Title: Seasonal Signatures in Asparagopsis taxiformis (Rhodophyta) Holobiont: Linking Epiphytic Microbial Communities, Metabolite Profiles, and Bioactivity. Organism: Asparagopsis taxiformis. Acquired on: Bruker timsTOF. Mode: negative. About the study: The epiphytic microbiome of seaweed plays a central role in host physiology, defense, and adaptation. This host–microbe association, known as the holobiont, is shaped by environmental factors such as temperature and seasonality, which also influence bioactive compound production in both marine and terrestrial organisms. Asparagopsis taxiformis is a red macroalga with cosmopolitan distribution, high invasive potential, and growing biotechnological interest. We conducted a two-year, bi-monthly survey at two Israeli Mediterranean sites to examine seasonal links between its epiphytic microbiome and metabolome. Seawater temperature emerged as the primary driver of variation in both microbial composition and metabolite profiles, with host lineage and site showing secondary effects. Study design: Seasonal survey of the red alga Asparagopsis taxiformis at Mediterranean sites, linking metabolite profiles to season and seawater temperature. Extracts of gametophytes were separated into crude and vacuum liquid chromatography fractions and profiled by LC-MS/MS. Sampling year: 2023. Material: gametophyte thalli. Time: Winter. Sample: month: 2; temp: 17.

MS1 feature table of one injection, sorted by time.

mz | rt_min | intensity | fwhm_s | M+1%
214.8352 | 10.51 | 2.8e3 | 109 | -
591.4638 | 10.51 | 2.4e3 | 22 | -
171.1031 | 10.51 | 1.7e3 | 64 | -
367.2632 | 10.51 | 1.4e3 | 31 | -
378.2972 | 10.51 | 1.4e3 | 15 | -
469.2891 | 10.51 | 1.2e3 | 19 | -
607.4586 | 10.55 | 2.1e3 | 20 | 49
769.4865 | 10.55 | 1.4e3 | 20 | -
199.1707 | 10.61 | 1.7e3 | 49 | -
633.2876 | 10.61 | 1.6e3 | 77 | -
641.3074 | 10.61 | 1.3e3 | 8 | -
734.3095 | 10.64 | 3.0e3 | 11 | -
443.1425 | 10.64 | 2.8e3 | 76 | -
735.4835 | 10.64 | 2.6e3 | 8 | -
737.4713 | 10.64 | 2.6e3 | 56 | -
615.3639 | 10.64 | 2.4e3 | 62 | -
961.6129 | 10.64 | 2.4e3 | 8 | -
437.4368 | 10.64 | 2.1e3 | 51 | -
237.0992 | 10.64 | 1.5e3 | 47 | -
294.1797 | 10.64 | 1.3e3 | 13 | -
553.3123 | 10.67 | 2.4e3 | 87 | -
299.0451 | 10.67 | 2.3e3 | 128 | -
710.2668 | 10.67 | 2.2e3 | 30 | -
606.4874 | 10.67 | 1.9e3 | 8 | -
539.3927 | 10.67 | 1.8e3 | 23 | -
715.4180 | 10.67 | 1.6e3 | 19 | -
446.2426 | 10.67 | 1.5e3 | 42 | -
659.4906 | 10.67 | 1.3e3 | 11 | -
515.2825 | 10.70 | 3.0e3 | 69 | -
537.3934 | 10.70 | 2.8e3 | 65 | -
611.3844 | 10.70 | 2.4e3 | 71 | -
475.3446 | 10.70 | 2.1e3 | 22 | -
121.0297 | 10.70 | 2.0e3 | 59 | -
502.4196 | 10.70 | 1.4e3 | 15 | -
555.3106 | 10.73 | 2.6e3 | 78 | -
730.6281 | 10.73 | 2.5e3 | 51 | -
485.2721 | 10.73 | 2.4e3 | 89 | -
383.1755 | 10.73 | 2.2e3 | 97 | -
750.3049 | 10.73 | 1.8e3 | 13 | -
421.1497 | 10.73 | 1.7e3 | 63 | -
705.4759 | 10.73 | 1.5e3 | 8 | -
343.2679 | 10.73 | 1.4e3 | 24 | -
724.4576 | 10.77 | 2.9e3 | 76 | -
614.3593 | 10.77 | 2.9e3 | 61 | -
357.3200 | 10.77 | 2.8e3 | 44 | -
479.3059 | 10.77 | 2.7e3 | 68 | -
732.2955 | 10.77 | 2.5e3 | 9 | -
585.3607 | 10.77 | 2.4e3 | 67 | -
741.4347 | 10.77 | 2.4e3 | 31 | -
702.5453 | 10.77 | 2.4e3 | 61 | -
647.3070 | 10.77 | 2.1e3 | 61 | -
917.4421 | 10.77 | 1.9e3 | 19 | -
720.5564 | 10.77 | 1.7e3 | 26 | -
733.4372 | 10.77 | 1.6e3 | 33 | -
773.6337 | 10.77 | 1.6e3 | 36 | -
819.5989 | 10.77 | 1.6e3 | 20 | -
719.1341 | 10.77 | 1.6e3 | 9 | 111
705.2071 | 10.77 | 1.5e3 | 9 | -
738.4737 | 10.77 | 1.5e3 | 46 | -
531.3731 | 10.77 | 1.5e3 | 57 | -
718.9958 | 10.77 | 1.5e3 | 9 | -
705.5102 | 10.77 | 1.4e3 | 15 | -
719.8619 | 10.77 | 1.4e3 | 8 | -
601.3557 | 10.77 | 1.3e3 | 38 | -
846.6398 | 10.77 | 1.3e3 | 31 | -
799.5566 | 10.77 | 1.3e3 | 31 | -
869.5571 | 10.77 | 1.3e3 | 20 | -
608.4886 | 10.77 | 1.2e3 | 8 | -
757.5260 | 10.77 | 1.2e3 | 28 | -
953.4181 | 10.80 | 3.0e3 | 23 | -
103.0039 | 10.80 | 2.8e3 | 38 | -
562.4849 | 10.80 | 2.6e3 | 8 | -
753.4345 | 10.80 | 2.0e3 | 11 | -
174.0777 | 10.80 | 1.9e3 | 45 | -
719.2225 | 10.80 | 1.7e3 | 9 | 169
884.4848 | 10.80 | 1.7e3 | 19 | -
717.5745 | 10.80 | 1.6e3 | 17 | -
599.3701 | 10.80 | 1.5e3 | 46 | -
718.9268 | 10.80 | 1.3e3 | 11 | -
955.4161 | 10.83 | 2.2e3 | 19 | -
196.8430 | 10.83 | 1.6e3 | 28 | -
425.1862 | 10.83 | 1.4e3 | 26 | -
761.4977 | 10.86 | 2.4e3 | 8 | -
697.4085 | 10.86 | 2.3e3 | 25 | -
757.4301 | 10.86 | 2.2e3 | 35 | -
1002.5316 | 10.86 | 2.0e3 | 20 | -
765.5571 | 10.86 | 1.8e3 | 37 | -
755.4265 | 10.86 | 1.7e3 | 31 | 74
669.6051 | 10.86 | 1.6e3 | 28 | -
746.3476 | 10.89 | 3.0e3 | 24 | 43
883.4805 | 10.89 | 2.8e3 | 28 | -
561.4384 | 10.89 | 2.7e3 | 69 | -
739.4184 | 10.89 | 2.2e3 | 17 | -
739.4636 | 10.89 | 1.7e3 | 9 | -
759.4445 | 10.89 | 1.6e3 | 19 | -
365.2192 | 10.89 | 1.6e3 | 33 | -
236.1060 | 10.89 | 1.4e3 | 73 | -
749.5434 | 10.89 | 1.4e3 | 17 | -
517.3341 | 10.92 | 2.0e3 | 7 | -
521.1282 | 10.92 | 1.7e3 | 7 | -
797.5572 | 10.92 | 1.6e3 | 26 | -
818.5660 | 10.95 | 2.9e3 | 64 | -
523.1261 | 10.95 | 2.7e3 | 11 | -
578.4797 | 10.95 | 2.4e3 | 13 | -
144.9650 | 10.95 | 2.0e3 | 218 | -
818.5158 | 10.95 | 1.9e3 | 9 | -
591.4306 | 10.95 | 1.4e3 | 41 | -
353.3432 | 10.95 | 1.2e3 | 15 | -
284.2630 | 10.98 | 2.9e3 | 26 | -
555.2679 | 10.98 | 2.4e3 | 113 | 50
174.8411 | 10.98 | 2.2e3 | 71 | -
411.1702 | 10.98 | 1.9e3 | 92 | -
455.2726 | 10.98 | 1.7e3 | 69 | -
526.3136 | 10.98 | 1.7e3 | 66 | -
612.3846 | 10.98 | 1.3e3 | 24 | -
850.5049 | 10.98 | 1.1e3 | 14 | -
621.4804 | 11.01 | 2.9e3 | 27 | -
100.9338 | 11.01 | 2.5e3 | 159 | -
170.8453 | 11.01 | 2.1e3 | 69 | -
363.1853 | 11.01 | 1.9e3 | 94 | -
605.4476 | 11.01 | 1.5e3 | 31 | -
779.5767 | 11.01 | 1.3e3 | 16 | -
294.1800 | 11.01 | 1.1e3 | 17 | -
735.5284 | 11.04 | 2.6e3 | 63 | 58
719.4891 | 11.04 | 2.6e3 | 11 | -
466.0335 | 11.04 | 2.5e3 | 7 | -
367.1628 | 11.04 | 2.1e3 | 75 | -
657.3359 | 11.04 | 1.9e3 | 56 | -
747.5460 | 11.04 | 1.3e3 | 28 | -
325.1848 | 11.04 | 1.2e3 | 14 | -
501.4172 | 11.07 | 3.0e3 | 59 | -
311.1177 | 11.07 | 2.5e3 | 73 | -
580.3054 | 11.07 | 2.4e3 | 12 | -
700.6100 | 11.07 | 2.4e3 | 28 | -
187.8774 | 11.07 | 1.7e3 | 14 | -
645.5142 | 11.07 | 1.6e3 | 35 | -
487.2694 | 11.07 | 1.5e3 | 10 | -
810.4771 | 11.07 | 1.3e3 | 9 | -
539.3273 | 11.10 | 2.8e3 | 69 | 45
196.9109 | 11.10 | 2.5e3 | 66 | -
141.0172 | 11.10 | 2.5e3 | 58 | -
845.6372 | 11.10 | 2.1e3 | 48 | -
742.6497 | 11.10 | 1.5e3 | 18 | -
786.4308 | 11.10 | 1.5e3 | 14 | -
750.4542 | 11.10 | 1.5e3 | 14 | -
511.2610 | 11.10 | 1.4e3 | 44 | -
714.6260 | 11.10 | 1.4e3 | 21 | -
163.0768 | 11.13 | 3.0e3 | 6 | -
582.3594 | 11.13 | 2.0e3 | 69 | -
796.4603 | 11.13 | 1.9e3 | 23 | -
748.4020 | 11.13 | 1.6e3 | 10 | -
130.9443 | 11.13 | 1.4e3 | 21 | -
753.6082 | 11.16 | 2.5e3 | 6 | -
507.3695 | 11.16 | 2.2e3 | 12 | -
565.3519 | 11.16 | 2.2e3 | 6 | -
692.5807 | 11.16 | 1.5e3 | 21 | -
102.9571 | 11.16 | 1.2e3 | 21 | -
631.2902 | 11.16 | 1.2e3 | 18 | -
672.5792 | 11.18 | 2.6e3 | 19 | -
654.6052 | 11.18 | 2.6e3 | 29 | 47
965.4507 | 11.18 | 2.1e3 | 8 | -
769.4896 | 11.18 | 1.4e3 | 15 | -
587.3724 | 11.21 | 2.1e3 | 8 | -
343.0203 | 11.21 | 2.0e3 | 5 | -
831.5848 | 11.21 | 1.6e3 | 13 | -
843.6127 | 11.21 | 1.6e3 | 31 | -
686.5961 | 11.21 | 1.4e3 | 8 | -
529.4636 | 11.21 | 1.3e3 | 12 | -
662.5505 | 11.23 | 2.5e3 | 19 | -
872.5458 | 11.25 | 2.8e3 | 17 | 58
808.5338 | 11.25 | 2.2e3 | 56 | 71
886.5601 | 11.28 | 1.5e3 | 15 | -
421.1501 | 11.28 | 1.4e3 | 16 | -
519.3264 | 11.33 | 3.1e3 | 12 | -
236.1053 | 11.33 | 1.6e3 | 10 | -
819.5643 | 11.40 | 2.2e3 | 64 | -
666.3027 | 11.40 | 1.9e3 | 7 | -
556.3022 | 11.42 | 2.3e3 | 9 | -
405.0372 | 11.42 | 2.2e3 | 10 | -
483.3255 | 11.50 | 2.2e3 | 5 | -
497.3416 | 11.52 | 3.0e3 | 7 | -
640.4730 | 11.52 | 2.6e3 | 7 | -
720.2969 | 11.54 | 1.4e3 | 9 | -
234.9212 | 11.60 | 2.0e3 | 19 | -
314.8943 | 11.62 | 2.3e3 | 15 | -
174.9542 | 11.62 | 2.2e3 | 13 | -
239.9121 | 11.66 | 3.1e3 | 13 | -
298.8800 | 11.68 | 2.6e3 | 9 | -
374.8608 | 11.68 | 2.3e3 | 12 | -
320.8816 | 11.68 | 2.0e3 | 7 | -
156.9437 | 11.68 | 2.0e3 | 18 | -
136.8920 | 11.68 | 1.4e3 | 7 | -
300.8753 | 11.68 | 1.3e3 | 6 | -
781.5839 | 11.70 | 1.8e3 | 50 | -
290.9045 | 11.70 | 1.4e3 | 10 | -
256.9236 | 11.70 | 1.3e3 | 5 | -
316.8903 | 11.71 | 2.8e3 | 12 | -
100.9680 | 11.71 | 2.5e3 | 15 | -
382.8416 | 11.71 | 1.6e3 | 6 | -
525.2119 | 11.71 | 1.5e3 | 6 | -
